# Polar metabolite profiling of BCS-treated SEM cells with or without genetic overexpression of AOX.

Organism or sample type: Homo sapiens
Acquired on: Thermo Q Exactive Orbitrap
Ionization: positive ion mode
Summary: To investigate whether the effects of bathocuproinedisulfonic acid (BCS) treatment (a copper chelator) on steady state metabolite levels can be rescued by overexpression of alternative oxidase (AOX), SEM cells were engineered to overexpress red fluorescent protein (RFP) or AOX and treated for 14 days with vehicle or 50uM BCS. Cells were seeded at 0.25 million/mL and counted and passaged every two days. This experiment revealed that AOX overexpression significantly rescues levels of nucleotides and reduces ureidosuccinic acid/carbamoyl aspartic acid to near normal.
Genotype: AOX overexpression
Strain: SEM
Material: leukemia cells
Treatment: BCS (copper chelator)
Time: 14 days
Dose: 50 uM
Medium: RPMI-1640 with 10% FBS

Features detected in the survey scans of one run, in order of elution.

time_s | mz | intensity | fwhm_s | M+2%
1130 | 253.179 | 4.3e4 | 101 | -
1130 | 528.777 | 3.8e4 | 17 | -
1130 | 277.199 | 3.8e4 | 93 | -
1135 | 190.049 | 4.6e4 | 101 | -
1136 | 343.143 | 3.8e4 | 30 | -
1138 | 168.123 | 6.0e4 | 102 | -
1138 | 138.055 | 4.8e4 | 98 | -
1143 | 306.857 | 1.5e5 | 17 | -
1143 | 428.794 | 5.1e4 | 14 | -
1143 | 510.740 | 4.5e4 | 9 | -
1144 | 250.987 | 5.1e4 | 100 | -
1146 | 372.827 | 8.1e4 | 19 | -
1146 | 412.820 | 5.1e4 | 20 | -
1146 | 494.766 | 4.4e4 | 14 | -
1149 | 399.248 | 1.1e5 | 101 | -
1151 | 250.891 | 2.1e5 | 30 | -
1151 | 290.883 | 1.6e5 | 25 | -
1151 | 184.920 | 1.5e5 | 22 | -
1151 | 312.899 | 4.6e4 | 38 | -
1152 | 202.917 | 4.1e4 | 30 | -
1155 | 172.133 | 1.2e5 | 111 | -
1157 | 152.047 | 3.4e5 | 113 | -
1157 | 228.195 | 1.8e5 | 113 | -
1157 | 396.846 | 7.6e4 | 14 | -
1157 | 356.854 | 7.6e4 | 16 | -
1158 | 234.917 | 3.0e5 | 22 | -
1158 | 274.910 | 2.2e5 | 14 | -
1158 | 340.880 | 1.1e5 | 9 | -
1158 | 380.872 | 8.3e4 | 11 | -
1158 | 446.844 | 6.0e4 | 20 | -
1158 | 116.070 | 4.3e4 | 100 | -
1162 | 144.982 | 3.7e5 | 83 | -
1162 | 390.875 | 4.3e4 | 56 | -
1163 | 169.085 | 4.4e4 | 100 | -
1165 | 139.018 | 7.4e4 | 78 | -
1166 | 157.133 | 5.6e4 | 102 | -
1168 | 168.946 | 2.0e5 | 31 | -
1168 | 130.050 | 9.0e4 | 108 | -
1168 | 180.964 | 4.0e4 | 52 | -
1169 | 146.980 | 1.3e5 | 81 | -
1171 | 214.090 | 5.8e4 | 101 | -
1171 | 212.212 | 4.5e4 | 98 | -
1172 | 237.169 | 5.2e4 | 101 | -
1172 | 362.896 | 4.7e4 | 50 | -
1174 | 218.948 | 6.4e4 | 50 | -
1176 | 164.067 | 1.4e5 | 70 | -
1176 | 159.149 | 5.1e4 | 101 | -
1176 | 438.838 | 4.7e4 | 44 | -
1176 | 180.044 | 4.6e4 | 72 | -
1179 | 140.971 | 7.6e4 | 53 | -
1179 | 452.320 | 4.9e4 | 102 | -
1179 | 226.936 | 4.6e4 | 48 | -
1183 | 226.180 | 1.2e5 | 113 | -
1183 | 143.154 | 6.6e4 | 104 | -
1183 | 221.016 | 5.2e4 | 55 | -
1183 | 174.000 | 4.0e4 | 48 | -
1187 | 202.922 | 7.2e4 | 47 | -
1187 | 380.872 | 5.4e4 | 9 | -
1188 | 190.107 | 4.6e4 | 97 | -
1190 | 234.133 | 1.2e5 | 117 | -
1190 | 97.991 | 6.6e4 | 70 | -
1191 | 378.871 | 4.5e4 | 56 | -
1193 | 104.070 | 9.5e4 | 110 | -
1193 | 462.145 | 4.7e4 | 105 | -
1193 | 139.111 | 4.6e4 | 100 | -
1194 | 239.138 | 2.1e5 | 93 | -
1194 | 173.080 | 1.0e5 | 101 | -
1194 | 244.190 | 9.8e4 | 102 | -
1194 | 119.039 | 7.5e4 | 63 | -
1194 | 234.076 | 6.5e4 | 53 | -
1194 | 120.023 | 5.6e4 | 58 | -
1194 | 249.184 | 5.1e4 | 104 | -
1194 | 241.154 | 4.9e4 | 100 | -
1194 | 169.122 | 4.5e4 | 97 | -
1194 | 139.050 | 4.4e4 | 101 | -
1196 | 296.924 | 1.3e5 | 48 | -
1196 | 115.123 | 1.0e5 | 108 | -
1196 | 274.993 | 6.5e4 | 38 | -
1196 | 188.175 | 5.3e4 | 25 | -
1196 | 194.084 | 4.3e4 | 95 | -
1196 | 287.221 | 4.2e4 | 97 | -
1196 | 422.862 | 3.9e4 | 45 | -
1197 | 197.016 | 1.2e5 | 53 | -
1197 | 199.169 | 1.0e5 | 422 | -
1197 | 452.879 | 4.4e4 | 36 | -
1199 | 184.180 | 9.1e4 | 107 | -
1199 | 186.944 | 7.3e4 | 47 | -
1199 | 375.935 | 5.2e4 | 36 | -
1682 | 1048.770 | 3.9e4 | 7 | 31
1685 | 1000.782 | 3.9e4 | 5 | -
